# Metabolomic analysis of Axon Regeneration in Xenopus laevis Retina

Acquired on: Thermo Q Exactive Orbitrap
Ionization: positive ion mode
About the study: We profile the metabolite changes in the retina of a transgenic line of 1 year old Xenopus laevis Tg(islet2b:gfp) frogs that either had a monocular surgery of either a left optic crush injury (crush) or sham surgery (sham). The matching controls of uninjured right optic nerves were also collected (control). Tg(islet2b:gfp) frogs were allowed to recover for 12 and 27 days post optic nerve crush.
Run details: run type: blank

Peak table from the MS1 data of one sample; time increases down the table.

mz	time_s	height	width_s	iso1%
296.294	832	4.4e4	4	17
322.135	832	4.3e4	4	16
229.141	832	4.3e4	4	-
580.164	832	4.1e4	7	15
213.109	832	4.0e4	4	-
321.130	832	4.0e4	4	-
174.185	832	3.9e4	4	-
409.183	832	3.9e4	5	-
537.339	832	3.6e4	8	28
346.310	832	3.6e4	4	25
192.062	832	3.6e4	3	-
339.129	832	3.5e4	4	-
463.302	832	3.5e4	4	-
355.281	832	3.4e4	5	-
226.951	832	3.3e4	5	-
212.149	832	3.3e4	4	-
222.170	832	3.3e4	5	-
217.077	832	3.2e4	5	-
457.276	832	3.2e4	5	-
597.339	832	3.2e4	5	-
187.094	832	3.2e4	5	-
132.102	832	3.2e4	4	-
155.118	832	3.1e4	4	-
329.172	832	3.1e4	4	-
318.279	832	3.0e4	4	-
295.078	832	3.0e4	4	-
496.093	832	3.0e4	7	-
151.035	832	2.9e4	6	-
231.120	832	2.9e4	4	-
449.287	832	2.7e4	4	-
567.329	832	2.7e4	4	37
425.286	832	2.7e4	5	28
141.102	832	2.6e4	4	-
233.078	832	2.5e4	4	-
116.107	832	2.5e4	4	-
553.313	832	2.5e4	5	-
403.081	832	2.4e4	4	-
257.135	832	2.4e4	5	-
312.289	832	2.4e4	4	-
270.279	832	2.4e4	4	-
339.120	832	2.3e4	5	-
195.122	832	2.3e4	4	-
385.292	832	2.3e4	8	-
280.299	832	2.2e4	4	-
118.123	832	2.2e4	4	-
302.284	832	2.2e4	4	-
318.292	832	2.2e4	4	-
193.133	832	2.0e4	5	-
158.154	832	2.0e4	4	-
270.242	832	2.0e4	4	-
293.045	832	2.0e4	4	-
250.201	832	2.0e4	8	-
254.284	832	2.0e4	4	-
355.151	832	1.9e4	8	-
336.310	833	2.7e4	5	-
322.295	833	2.5e4	8	-
201.109	833	2.2e4	7	-
224.185	833	2.1e4	7	-
123.079	833	1.9e4	4	-
337.146	841	3.1e5	3	22
127.123	841	3.0e5	3	-
305.157	841	3.0e5	3	14
125.107	841	2.9e5	3	-
217.104	841	2.9e5	3	8
298.310	841	2.9e5	3	19
332.331	841	2.8e5	3	25
261.130	841	2.5e5	3	13
354.148	841	2.3e5	3	13
304.299	841	2.3e5	3	23
282.315	841	2.1e5	3	19
251.185	841	2.1e5	3	14
256.299	841	2.1e5	3	18
371.092	841	2.0e5	3	23
349.183	841	2.0e5	3	14
387.086	841	1.9e5	3	23
300.326	841	1.7e5	3	21
278.067	841	1.5e5	3	37
167.154	841	1.4e5	5	12
271.151	841	1.3e5	3	-
259.151	841	1.0e5	3	-
289.141	841	1.0e5	3	10
314.201	841	9.8e4	8	-
341.266	841	9.8e4	3	19
155.154	841	8.8e4	3	-
350.166	841	8.8e4	3	-
173.078	841	8.7e4	7	-
365.157	841	7.9e4	3	-
327.250	841	7.7e4	3	-
245.136	841	7.3e4	3	-
141.138	841	6.8e4	3	-
360.362	841	6.6e4	3	-
391.193	841	6.6e4	9	-
479.095	841	6.5e4	9	-
255.156	841	6.3e4	3	-
405.053	841	6.2e4	3	23
355.281	841	5.9e4	3	-
146.117	841	5.9e4	3	-
493.313	841	5.7e4	9	-
192.062	841	5.7e4	3	-
322.135	841	5.6e4	3	-
226.951	841	5.6e4	3	-
315.177	841	5.5e4	3	17
229.141	841	5.5e4	3	-
409.183	841	5.4e4	3	-
151.035	841	5.4e4	3	-
296.294	841	5.4e4	3	23
174.185	841	5.3e4	3	-
321.130	841	5.2e4	3	-
187.094	841	5.2e4	7	-
213.109	841	4.9e4	3	-
217.077	841	4.7e4	3	-
222.170	841	4.6e4	3	-
457.276	841	4.3e4	8	-
295.078	841	4.3e4	3	-
132.102	841	4.2e4	3	-
329.193	841	4.2e4	3	-
347.182	841	4.1e4	3	-
346.310	841	4.0e4	3	-
449.287	841	3.9e4	8	30
339.129	841	3.8e4	3	29
141.102	841	3.8e4	4	-
611.355	841	3.7e4	3	-
155.118	841	3.7e4	3	-
453.209	841	3.5e4	3	-
385.292	841	3.4e4	3	-
553.313	841	3.4e4	3	-
641.365	841	3.4e4	3	-
329.172	841	3.4e4	3	-
231.120	841	3.3e4	9	-
116.107	841	3.3e4	3	-
254.196	841	3.3e4	3	-
338.166	841	3.2e4	3	-
293.045	841	3.2e4	3	-
195.122	841	3.1e4	3	-
312.289	841	3.1e4	3	-
336.310	841	3.1e4	8	-
201.109	841	3.0e4	8	-
318.279	841	2.9e4	3	-
118.123	841	2.9e4	3	-
158.154	841	2.8e4	3	-
421.047	841	2.8e4	3	-
270.279	841	2.8e4	8	-
270.242	841	2.8e4	3	-
250.201	841	2.8e4	9	-
280.299	841	2.7e4	3	-
302.284	841	2.7e4	3	-
399.307	841	2.7e4	3	-
339.120	841	2.7e4	3	-
148.993	841	2.6e4	3	-
419.276	841	2.6e4	3	-
405.208	841	2.5e4	5	-
378.198	841	2.4e4	3	-
254.284	841	2.4e4	8	-
158.964	841	2.4e4	3	-
116.144	841	2.4e4	4	-
239.148	841	2.3e4	3	-
699.407	841	2.3e4	3	-
571.121	841	2.2e4	3	-
348.325	841	2.2e4	3	-
497.235	841	2.2e4	3	-
178.122	841	2.1e4	3	-
509.287	841	2.1e4	9	-
394.212	841	2.1e4	3	-
523.302	841	2.1e4	3	-
685.392	841	2.1e4	9	-
366.198	841	2.0e4	9	-
172.169	841	2.0e4	7	-
314.305	841	2.0e4	8	-
473.344	841	1.9e4	9	-
105.043	843	2.9e5	5	13
551.253	844	4.4e4	8	-
597.339	844	3.3e4	9	-
403.081	844	2.1e4	5	-
102.128	845	2.4e5	8	6
102.092	845	1.5e5	5	-
83.061	845	1.4e5	6	-
86.097	845	1.4e5	5	-
79.990	845	1.1e5	5	-
88.113	845	1.0e5	5	-
95.061	845	6.4e4	6	-
81.045	845	3.3e4	6	-
97.076	845	2.7e4	5	-
123.079	845	2.4e4	6	-
90.092	845	2.0e4	6	-
298.310	851	2.0e5	12	23
304.299	851	1.7e5	12	25
282.315	851	1.5e5	12	-
346.310	851	3.7e4	12	24
421.048	851	2.7e4	13	-
312.289	851	2.5e4	12	-
330.315	851	2.2e4	11	-
294.939	851	1.9e4	5	-
83.061	852	2.3e5	3	-
75.100	852	2.3e5	4	-
88.113	852	2.2e5	4	-
256.300	852	1.5e5	12	-
105.111	852	1.3e5	4	-
79.990	852	1.3e5	4	-
300.326	852	1.2e5	12	-
95.061	852	1.2e5	9	-
100.112	852	5.8e4	4	-
123.079	852	5.6e4	5	-
97.076	852	5.3e4	5	-
296.294	852	4.0e4	11	-
74.096	852	3.4e4	9	-
262.134	852	3.1e4	25	-
318.279	852	2.6e4	21	-
270.279	852	2.6e4	11	-
158.964	852	2.5e4	5	-
178.122	852	2.3e4	6	-
348.326	852	2.1e4	11	-
318.292	852	2.1e4	5	-
228.268	852	2.1e4	26	-
90.977	852	2.0e4	9	-
254.284	852	2.0e4	9	-
419.276	852	1.9e4	19	-
192.062	854	4.6e4	12	-
279.101	854	2.6e4	9	-
181.988	854	1.9e4	12	-
79.990	857	2.7e5	4	-
83.061	857	2.7e5	4	-
102.092	857	2.6e5	4	-
86.097	857	2.4e5	4	-
342.101	857	2.3e5	13	-
88.113	857	1.8e5	4	-
551.253	857	6.1e4	7	41
551.355	857	6.1e4	20	-
81.045	857	5.7e4	4	-
537.339	857	5.2e4	26	-
100.112	857	5.0e4	6	-
372.095	857	4.5e4	13	-
449.287	857	3.6e4	11	-
597.339	857	3.5e4	25	-
655.381	857	3.4e4	25	-
553.313	857	3.0e4	12	36
699.407	857	2.8e4	4	-
115.123	857	2.6e4	4	-
148.993	857	2.5e4	26	-
597.131	857	2.5e4	12	-
494.316	857	2.3e4	12	-
685.392	857	2.2e4	26	-
596.384	857	2.1e4	25	-
280.300	857	2.1e4	12	-
473.344	857	2.0e4	9	-
86.097	863	2.8e5	5	-
102.092	863	2.7e5	5	-
88.113	863	2.0e5	5	-
95.061	863	9.3e4	5	-
101.108	863	3.3e4	7	-
509.287	863	2.0e4	14	-
111.092	864	3.2e5	16	-
305.157	864	3.0e5	13	12
296.243	864	3.0e5	13	13
83.061	864	2.8e5	5	6
337.146	864	2.4e5	8	21
336.274	864	2.0e5	8	15
387.087	864	2.0e5	26	23
79.990	864	2.0e5	5	-
630.268	864	1.3e5	6	46
350.166	864	1.1e5	8	23
314.201	864	1.0e5	13	-
341.266	864	9.9e4	13	-
380.213	864	9.5e4	13	23
322.135	864	7.3e4	8	-
81.045	864	7.3e4	6	-
100.112	864	6.3e4	6	-
507.329	864	5.9e4	19	34
123.079	864	5.7e4	6	-
493.313	864	5.4e4	20	-
457.277	864	4.1e4	8	-
463.302	864	4.0e4	19	-
295.078	864	3.6e4	25	-
338.166	864	3.5e4	13	-
366.198	864	3.2e4	8	-
339.129	864	3.2e4	14	-
90.092	864	3.1e4	5	-
683.433	864	3.0e4	9	38
857.247	864	3.0e4	15	-
350.186	864	2.9e4	8	-
103.131	864	2.9e4	6	-
290.166	864	2.8e4	13	-
339.120	864	2.8e4	13	-
429.318	864	2.2e4	19	-
443.334	864	2.1e4	20	-
487.360	864	1.9e4	28	-
602.237	865	2.3e5	14	44
343.105	865	5.4e4	7	-
567.329	865	3.4e4	13	39
920.230	865	2.4e4	6	68
584.472	865	2.0e4	8	-
361.365	865	1.9e4	9	-
371.092	866	1.9e5	13	-
579.161	866	1.2e5	13	40
259.151	866	1.1e5	13	-
280.087	866	1.1e5	13	-
277.077	866	9.4e4	13	-
365.157	866	8.6e4	13	-
281.100	866	7.8e4	13	-
265.084	866	7.6e4	13	-
409.183	866	6.2e4	13	-
315.177	866	5.9e4	13	-
321.131	866	5.8e4	13	-
479.095	866	5.6e4	14	37
281.079	866	5.0e4	13	-
350.326	866	4.9e4	8	25
347.183	866	4.4e4	14	-
322.295	866	4.2e4	13	-
611.355	866	4.2e4	26	-
453.209	866	3.9e4	13	-
296.294	866	3.8e4	13	-
496.093	866	3.7e4	13	-
293.045	866	3.3e4	13	-
555.163	866	2.7e4	13	41
355.124	866	2.6e4	13	-
301.329	866	2.6e4	26	-
355.115	866	2.4e4	8	-
571.121	866	1.9e4	26	-
172.169	866	1.9e4	24	-
317.049	867	6.7e4	13	-
231.099	867	2.8e4	13	-
273.159	867	2.2e4	15	-
261.131	869	2.8e5	13	-
278.067	869	2.3e5	4	32
245.136	869	9.2e4	13	-
146.117	869	6.8e4	13	-
151.035	869	6.3e4	13	-
132.102	869	4.7e4	17	-
257.303	869	3.2e4	9	-
279.065	869	3.0e4	7	-
302.284	869	2.6e4	12	-
128.126	869	2.4e4	13	-
299.059	869	2.2e4	10	-
286.064	869	2.1e4	11	-
215.098	869	2.0e4	17	-
303.141	869	1.9e4	13	-
251.185	872	2.9e5	13	12
173.078	872	1.2e5	5	-
289.141	872	1.1e5	13	-
327.250	872	8.9e4	12	-
255.156	872	7.9e4	13	-
229.141	872	7.8e4	12	-
174.185	872	7.3e4	13	-
226.951	872	6.6e4	12	-
355.281	872	6.1e4	13	21
217.077	872	5.4e4	13	-
187.094	872	5.3e4	12	-
213.109	872	5.2e4	13	-
201.110	872	3.9e4	13	-
231.120	872	3.9e4	13	-
155.118	872	3.5e4	13	-
257.136	872	3.4e4	13	-
405.208	872	3.1e4	6	-
218.108	872	2.8e4	13	-
301.162	872	2.7e4	12	-
132.003	872	2.4e4	13	-
86.097	874	2.2e5	4	-
102.092	874	2.0e5	4	-
83.061	874	1.9e5	4	-
88.113	874	1.4e5	4	-
79.990	874	1.1e5	4	-
95.061	874	6.9e4	4	-
81.045	874	5.6e4	4	-
123.079	874	4.5e4	4	-
90.092	874	2.6e4	5	-
101.108	874	2.3e4	5	-
233.078	881	4.0e4	4	-
279.101	881	3.9e4	5	-
132.102	881	3.8e4	4	-
329.172	881	3.5e4	4	-
403.081	881	3.2e4	4	-
116.107	881	3.1e4	4	-
171.149	881	2.8e4	6	-
118.086	881	2.5e4	5	-
299.182	881	2.3e4	4	-
257.303	881	2.2e4	4	-
218.108	881	2.2e4	4	-
270.279	881	2.1e4	5	-
302.284	881	2.0e4	4	-
117.102	881	1.9e4	9	-
480.098	881	1.9e4	5	-
83.061	883	2.5e5	4	-
88.113	883	2.3e5	4	-
105.111	883	1.5e5	5	-
278.067	883	1.5e5	5	33
79.990	883	1.4e5	5	-
95.061	883	1.4e5	5	-
97.076	883	1.3e5	4	-
100.112	883	1.0e5	4	-
81.045	883	7.3e4	4	-
151.035	883	6.3e4	5	-
123.079	883	6.3e4	4	-
299.313	883	4.2e4	4	-
90.092	883	4.2e4	5	-
103.131	883	3.7e4	5	-
523.302	883	2.2e4	5	-
330.315	883	1.9e4	6	-
419.276	883	1.9e4	5	-
286.337	883	1.9e4	6	-
285.334	889	2.4e5	10	9
282.315	889	1.6e5	10	-
